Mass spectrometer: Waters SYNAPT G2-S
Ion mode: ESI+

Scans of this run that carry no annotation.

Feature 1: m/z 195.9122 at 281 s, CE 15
mass = np.array([72.9389, 104.9937, 107.0503, 113.9635, 114.0170, 115.9613, 116.1098, 120.9226, 120.9548, 126.8968, 128.0487, 138.9640, 154.9909, 176.9014, 190.9378])
rel = np.array([100, 63, 20, 71, 18, 45, 43, 20, 55, 17, 33, 59, 36, 14, 20])

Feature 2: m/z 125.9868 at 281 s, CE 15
mass = np.array([101.2333, 104.3057])
rel = np.array([75, 100])

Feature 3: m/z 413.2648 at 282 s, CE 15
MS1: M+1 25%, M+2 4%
mass = np.array([171.0086, 196.0870, 198.8757, 215.0826, 216.2664, 233.0728, 233.8210, 233.8520, 240.8858, 248.8541, 263.0395, 264.7414, 267.8476, 272.7909, 275.8473, 297.8529, 301.1357, 301.1459, 302.8488, 313.8479, 328.3965, 330.3894, 330.8857, 334.1443, 346.8696, 350.8706, 357.8000, 372.7362, 394.7790, 408.6751, 413.2636])
rel = np.array([35, 40, 17, 40, 42, 27, 24, 63, 62, 28, 23, 44, 100, 27, 21, 38, 19, 17, 22, 49, 64, 30, 20, 29, 30, 17, 49, 22, 16, 17, 43])

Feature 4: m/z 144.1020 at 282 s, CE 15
mass = np.array([103.9544, 144.0988])
rel = np.array([100, 97])

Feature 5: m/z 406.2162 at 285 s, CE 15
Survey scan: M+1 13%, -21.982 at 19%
mass = np.array([132.0670, 135.8559, 155.1488, 164.9767, 186.1853, 188.0360, 193.0472, 197.0181, 223.8700, 230.2256, 231.8372, 233.1511, 237.7558, 241.9955, 254.9303, 259.1140, 264.8777, 271.1523, 289.9838, 301.7930, 302.9088, 306.2626, 312.7413, 316.7778, 328.3054, 341.2749, 344.1573, 344.3162, 346.1814, 355.7955, 355.8435, 356.9251, 376.2978, 377.6514, 389.2146, 406.2167])
rel = np.array([1, 1, 2, 2, 2, 2, 1, 2, 2, 1, 1, 2, 1, 2, 1, 4, 1, 1, 2, 2, 3, 1, 1, 1, 2, 1, 1, 1, 2, 1, 1, 2, 1, 1, 1, 100])

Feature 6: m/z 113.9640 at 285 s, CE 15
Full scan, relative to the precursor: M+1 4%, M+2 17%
mass = np.array([90.4646, 93.4189, 98.9419])
rel = np.array([17, 40, 100])

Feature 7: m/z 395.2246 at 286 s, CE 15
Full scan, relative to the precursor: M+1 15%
mass = np.array([89.0604, 105.0560, 149.0635, 163.9175, 165.8714, 170.8968, 177.1119, 177.9158, 204.8636, 212.9852, 216.8363, 233.8444, 240.8736, 246.1119, 247.8077, 249.0468, 250.0291, 252.8216, 257.8718, 259.1149, 279.3442, 292.8164, 298.0200, 298.8422, 313.3212, 314.8433, 317.0736, 317.8572, 335.7618, 338.2733, 338.8310, 346.1057, 366.6809, 382.8718, 391.1940, 392.4559])
rel = np.array([81, 61, 63, 46, 51, 49, 68, 46, 70, 54, 35, 30, 30, 35, 33, 33, 75, 30, 61, 74, 79, 79, 56, 81, 28, 37, 28, 63, 32, 65, 37, 100, 56, 68, 35, 33])

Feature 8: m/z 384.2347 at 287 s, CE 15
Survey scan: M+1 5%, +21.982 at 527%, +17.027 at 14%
mass = np.array([104.0496, 124.9887, 128.8651, 152.8971, 154.0706, 180.0641, 194.8246, 198.0362, 209.8740, 214.1334, 221.8360, 225.8493, 236.8520, 238.8508, 248.1609, 257.8995, 275.2386, 282.8811, 283.8234, 284.8326, 285.8304, 291.0725, 299.7883, 300.8176, 301.7766, 322.7101, 324.8619, 332.8839, 359.2281])
rel = np.array([30, 26, 20, 20, 26, 72, 45, 97, 37, 24, 36, 24, 36, 42, 22, 22, 25, 21, 100, 29, 38, 24, 42, 79, 22, 38, 20, 25, 28])

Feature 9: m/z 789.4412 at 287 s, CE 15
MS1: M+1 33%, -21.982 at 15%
mass = np.array([64.8977, 84.0826, 274.1259, 294.8545, 319.8777, 339.3586, 384.9794, 430.3519, 466.3945, 472.0226, 492.1171, 514.0228, 534.6719, 535.7246, 536.6459, 606.8858, 612.3917, 613.2122, 619.6893, 630.3308, 632.7531, 637.6443, 642.6044, 666.6429, 715.4833, 738.5191, 744.3558, 748.6218, 749.0861, 755.0736, 773.1162, 774.5235, 775.6126, 789.4425])
rel = np.array([1, 1, 2, 1, 1, 1, 1, 1, 1, 1, 1, 1, 1, 1, 1, 1, 1, 1, 1, 1, 1, 1, 1, 1, 1, 1, 1, 1, 1, 1, 1, 1, 1, 100])

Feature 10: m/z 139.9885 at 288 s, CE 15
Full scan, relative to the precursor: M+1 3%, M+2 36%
mass = np.array([75.0285, 98.9622, 100.9568, 102.0132, 112.1505, 116.9735, 128.0966, 130.0676, 130.9310, 135.1150])
rel = np.array([15, 100, 57, 54, 15, 19, 16, 24, 55, 18])

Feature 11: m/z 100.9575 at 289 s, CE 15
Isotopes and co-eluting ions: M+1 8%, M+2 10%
mass = np.array([84.6061, 85.1740])
rel = np.array([53, 100])

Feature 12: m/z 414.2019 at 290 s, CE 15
mass = np.array([77.9109, 97.9379, 101.0246, 145.0144, 149.1081, 165.0471, 166.0544, 229.0135, 233.0697, 235.0693, 239.0010, 249.8354, 257.1405, 275.7838, 278.8320, 282.8094, 284.8419, 285.8271, 291.8452, 301.1413, 302.8505, 309.1533, 322.8630, 325.8221, 328.9550, 334.1219, 343.8471, 359.6878, 364.3980, 371.0886, 374.9211, 378.7592, 389.7020, 392.3990])
rel = np.array([28, 33, 70, 28, 45, 28, 39, 39, 29, 46, 71, 71, 30, 38, 100, 38, 48, 22, 74, 49, 25, 33, 46, 28, 26, 49, 35, 32, 38, 61, 46, 45, 64, 35])

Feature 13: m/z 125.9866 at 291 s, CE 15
mass = np.array([88.7603, 110.9904])
rel = np.array([87, 100])

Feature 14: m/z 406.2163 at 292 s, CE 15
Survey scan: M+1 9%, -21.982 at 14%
mass = np.array([113.0031, 124.9422, 151.0406, 156.9207, 166.8303, 188.7755, 192.8574, 199.9345, 213.2323, 221.8579, 229.0730, 232.8369, 245.3005, 251.2716, 265.2288, 271.1358, 271.8192, 277.8687, 288.8414, 297.3254, 297.7704, 298.8270, 301.8293, 322.2786, 340.1770, 351.1434, 354.1595, 355.3271, 356.7840, 359.8302, 361.3231, 383.0822, 384.6662, 396.8445, 397.4612, 406.2161])
rel = np.array([1, 1, 1, 1, 1, 1, 1, 1, 1, 1, 1, 1, 1, 1, 1, 1, 1, 1, 1, 1, 1, 1, 1, 2, 1, 1, 1, 1, 1, 1, 1, 1, 1, 1, 1, 100])

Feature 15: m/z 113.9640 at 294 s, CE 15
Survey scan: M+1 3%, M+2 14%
mass = np.array([72.9361])
rel = np.array([100])

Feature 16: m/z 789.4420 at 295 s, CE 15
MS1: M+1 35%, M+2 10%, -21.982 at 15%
mass = np.array([314.2346, 350.1810, 463.2014, 464.7786, 479.7502, 484.8018, 538.7206, 582.8519, 582.9998, 607.6252, 625.8041, 633.7836, 634.6862, 640.5329, 697.9590, 718.7139, 754.7364, 755.7036, 756.6590, 789.4333, 789.4486])
rel = np.array([4, 9, 3, 6, 9, 3, 3, 5, 4, 5, 3, 3, 3, 4, 3, 5, 6, 9, 5, 100, 74])

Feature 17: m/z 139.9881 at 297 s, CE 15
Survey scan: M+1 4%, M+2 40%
mass = np.array([57.0370, 64.8851, 68.0440, 68.0871, 69.9838, 73.8855, 80.8975, 82.9848, 83.9249, 86.8832, 88.8706, 92.9729, 98.9630, 100.9521, 100.9574, 103.8963, 110.1153, 112.1205, 112.8933, 126.0860])
rel = np.array([20, 42, 52, 22, 38, 20, 50, 52, 63, 23, 51, 34, 78, 18, 100, 55, 35, 22, 47, 55])

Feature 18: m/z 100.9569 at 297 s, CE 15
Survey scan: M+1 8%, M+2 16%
mass = np.array([69.6835, 72.7906, 77.7510, 83.8938])
rel = np.array([100, 64, 87, 92])

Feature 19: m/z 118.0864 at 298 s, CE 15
mass = np.array([101.6876, 118.0850])
rel = np.array([22, 100])

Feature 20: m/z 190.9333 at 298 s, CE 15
mass = np.array([104.9612, 106.9485, 107.0506, 111.8766, 111.9695, 112.9688, 127.0568, 132.9030, 134.8949, 135.0437, 139.9419, 142.0791, 174.9669, 176.0201, 184.0949])
rel = np.array([20, 18, 97, 16, 16, 100, 27, 55, 24, 18, 51, 32, 22, 17, 15])

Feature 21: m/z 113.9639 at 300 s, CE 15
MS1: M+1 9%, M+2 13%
mass = np.array([51.8990, 56.9785, 59.9274, 66.0094, 69.9172, 69.9604, 70.9136, 82.0842, 88.0000, 102.9446, 103.1021, 108.9902, 109.9019, 109.9462, 111.8697])
rel = np.array([34, 52, 47, 37, 62, 61, 53, 52, 42, 45, 100, 31, 24, 29, 24])

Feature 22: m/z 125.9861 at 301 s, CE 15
mass = np.array([50.6302, 69.5000, 84.3613, 84.9598, 100.8247])
rel = np.array([27, 19, 100, 19, 18])

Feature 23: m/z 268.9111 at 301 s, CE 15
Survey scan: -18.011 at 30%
mass = np.array([128.8939, 128.9416, 132.9042, 146.9381, 156.0647, 164.9044, 165.8741, 182.9298, 191.8630, 194.9064, 198.9352, 199.1310, 200.9473, 208.8966, 210.8928, 212.8484, 213.9429, 216.9380, 218.8197, 226.1293, 227.2076, 228.8290, 264.0950])
rel = np.array([27, 26, 26, 36, 26, 41, 32, 30, 100, 23, 24, 22, 30, 27, 30, 32, 42, 20, 26, 64, 20, 28, 20])

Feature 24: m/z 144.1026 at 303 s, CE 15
mass = np.array([60.9874, 75.0265, 101.0394, 102.9552, 103.9518, 120.0225])
rel = np.array([100, 81, 51, 45, 47, 30])

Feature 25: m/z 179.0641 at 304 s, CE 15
mass = np.array([95.9987, 96.9378, 97.9702, 98.9619, 100.9562, 120.9534, 125.9707, 136.0198, 136.0238, 145.0175, 156.9725, 179.0652])
rel = np.array([20, 21, 47, 85, 38, 89, 44, 100, 91, 17, 27, 19])

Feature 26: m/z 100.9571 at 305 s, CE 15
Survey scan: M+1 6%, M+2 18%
mass = np.array([60.2918])
rel = np.array([100])

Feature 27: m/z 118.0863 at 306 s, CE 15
mass = np.array([57.5291, 59.0744, 118.0852])
rel = np.array([70, 100, 44])

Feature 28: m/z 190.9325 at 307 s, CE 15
mass = np.array([107.0506, 132.9066, 133.0697, 150.9363, 173.0054])
rel = np.array([100, 85, 54, 29, 46])

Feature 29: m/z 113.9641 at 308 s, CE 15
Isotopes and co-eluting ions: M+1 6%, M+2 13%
mass = np.array([51.9924, 68.9574, 74.9386, 77.9905, 80.9419, 81.9380, 81.9785, 104.9075, 109.1073, 111.9733])
rel = np.array([27, 36, 44, 79, 38, 85, 62, 50, 100, 34])

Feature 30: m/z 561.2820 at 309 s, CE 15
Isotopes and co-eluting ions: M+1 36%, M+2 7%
mass = np.array([132.0698, 136.0192, 158.0814, 163.0340, 164.9185, 165.0490, 191.0624, 191.0897, 193.0602, 235.0958, 243.9439, 248.7543, 279.0107, 299.9210, 316.0927, 318.7838, 320.0705, 333.0223, 333.8496, 334.7835, 357.8011, 363.6819, 370.8188, 387.0209, 400.2785, 404.7110, 427.1399, 430.2056, 446.9736, 450.5142, 469.9469, 490.0770, 496.1626, 528.8259, 540.3356, 561.2799])
rel = np.array([2, 4, 3, 36, 2, 2, 38, 6, 5, 5, 3, 4, 3, 4, 6, 4, 3, 8, 7, 4, 4, 4, 2, 3, 2, 5, 4, 2, 4, 6, 3, 5, 4, 6, 5, 100])

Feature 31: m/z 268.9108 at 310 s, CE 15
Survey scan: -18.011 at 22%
mass = np.array([96.9392, 109.9658, 121.0639, 126.9691, 131.9688, 139.1490, 150.9153, 151.0051, 156.8922, 163.0350, 180.9194, 182.9305, 182.9389, 185.0821, 185.9306, 204.8322, 207.8271, 210.8787, 223.1411, 227.9520, 239.1443, 243.2273, 250.0336, 254.9203])
rel = np.array([19, 28, 27, 28, 47, 100, 19, 40, 36, 42, 45, 39, 70, 51, 45, 69, 35, 33, 19, 47, 36, 19, 51, 19])

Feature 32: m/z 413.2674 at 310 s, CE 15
mass = np.array([109.9366, 145.8987, 159.0632, 188.1035, 190.0177, 212.1136, 224.9265, 232.0597, 237.0097, 245.8870, 251.8137, 251.8742, 256.8481, 268.8443, 271.1246, 276.2939, 282.7944, 287.0730, 292.8348, 293.8043, 296.0827, 296.7856, 301.1342, 307.2307, 311.8155, 314.7966, 324.8285, 336.0845, 338.7662, 345.7896, 350.8146, 352.8351, 355.7604, 357.7917, 387.3112, 413.2673])
rel = np.array([100, 7, 11, 14, 20, 7, 9, 12, 9, 16, 9, 13, 11, 7, 11, 7, 18, 14, 18, 12, 8, 7, 21, 43, 8, 13, 9, 34, 9, 17, 12, 32, 13, 24, 23, 39])

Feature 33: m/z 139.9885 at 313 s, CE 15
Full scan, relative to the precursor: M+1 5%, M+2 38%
mass = np.array([57.9347, 58.9066, 67.9665, 75.9839, 84.9586, 94.0356, 98.9610, 114.1095, 117.9837, 118.8825, 125.9736, 134.0308])
rel = np.array([22, 54, 29, 37, 26, 24, 28, 100, 28, 32, 26, 43])

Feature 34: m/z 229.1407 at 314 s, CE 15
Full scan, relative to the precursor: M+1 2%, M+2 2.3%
mass = np.array([82.9481, 100.9562, 106.0657, 112.9422, 118.9214, 128.8939, 130.9074, 132.8870, 132.9022, 132.9069, 148.8966, 149.9618, 150.9132, 164.9296, 165.9073, 169.8798, 169.9366, 179.2068, 199.8774, 209.8704, 218.8756, 229.1423])
rel = np.array([28, 30, 24, 32, 59, 30, 38, 27, 25, 65, 62, 35, 100, 26, 52, 41, 17, 21, 24, 77, 17, 49])

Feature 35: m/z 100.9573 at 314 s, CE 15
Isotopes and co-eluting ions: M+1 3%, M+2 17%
mass = np.array([87.5240])
rel = np.array([100])

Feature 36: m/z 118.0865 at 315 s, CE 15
mass = np.array([95.4012, 118.0881])
rel = np.array([35, 100])

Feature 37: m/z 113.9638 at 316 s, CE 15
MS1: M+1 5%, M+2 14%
mass = np.array([55.9554, 63.0774, 66.0052, 71.0659, 88.8842, 105.9443, 107.8643])
rel = np.array([81, 30, 100, 56, 31, 54, 31])

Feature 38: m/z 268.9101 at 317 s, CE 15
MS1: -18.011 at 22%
mass = np.array([61.9861, 108.0932, 117.0703, 124.1201, 136.9180, 148.8973, 156.9721, 158.9756, 159.9710, 162.9236, 168.0260, 169.9123, 173.9351, 174.1752, 177.0468, 180.9235, 185.0825, 187.9023, 190.8944, 191.0870, 191.8540, 192.8694, 197.0578, 198.9283, 208.8631, 208.9314, 212.9438, 213.8341, 218.8770, 221.0452, 234.9550, 236.7294, 239.1037, 247.0911])
rel = np.array([19, 100, 18, 34, 21, 18, 39, 41, 28, 39, 39, 25, 37, 35, 19, 39, 23, 39, 48, 20, 59, 22, 41, 41, 45, 29, 23, 28, 25, 52, 33, 39, 19, 35])

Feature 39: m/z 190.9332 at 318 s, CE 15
mass = np.array([86.0199, 91.0564, 107.0498, 109.9040, 113.9619, 134.8509, 150.9051, 179.0774])
rel = np.array([75, 79, 68, 56, 57, 54, 100, 68])

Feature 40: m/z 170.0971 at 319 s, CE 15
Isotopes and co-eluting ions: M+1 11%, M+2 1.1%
mass = np.array([90.9026, 98.9592, 107.9493, 117.1570, 131.9297, 132.0543, 152.0604, 162.0067, 168.0819, 170.0981])
rel = np.array([24, 25, 61, 52, 20, 37, 52, 30, 46, 100])
